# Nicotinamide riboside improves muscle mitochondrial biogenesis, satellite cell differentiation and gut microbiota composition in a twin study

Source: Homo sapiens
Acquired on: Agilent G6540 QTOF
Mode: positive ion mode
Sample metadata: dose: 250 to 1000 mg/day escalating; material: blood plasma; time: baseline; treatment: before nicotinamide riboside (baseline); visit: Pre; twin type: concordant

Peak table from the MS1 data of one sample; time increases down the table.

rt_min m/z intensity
7.23 182.985 9.8e2
7.23 336.322 8.6e2
7.23 212.144 7.2e2
7.23 395.356 5.6e2
7.23 584.477 5.5e2
7.23 239.080 4.3e2
7.24 141.959 7.0e2
7.24 205.079 5.0e2
7.24 131.163 4.5e2
7.24 428.340 4.2e2
7.25 367.992 6.1e2
7.26 308.294 8.6e2
7.26 322.283 7.1e2
7.26 165.112 3.9e2
7.27 437.343 4.4e2
7.27 257.222 3.9e2
7.28 493.123 1.3e3
7.28 382.380 1.1e3
7.28 110.072 6.2e2
7.28 181.169 4.0e2
7.29 84.081 1.6e3
7.29 129.102 1.2e3
7.29 347.138 1.2e3
7.29 184.144 5.2e2
7.29 515.104 5.2e2
7.29 176.121 4.2e2
7.30 540.270 9.1e2
7.30 169.096 7.8e2
7.30 191.077 7.1e2
7.30 171.095 6.5e2
7.30 514.097 6.3e2
7.30 492.110 5.7e2
7.30 239.148 5.0e2
7.30 333.300 4.4e2
7.31 255.156 7.0e2
7.31 413.263 4.1e2
7.31 358.367 4.0e2
7.31 157.061 4.0e2
7.32 302.134 7.5e2
7.32 157.170 4.9e2
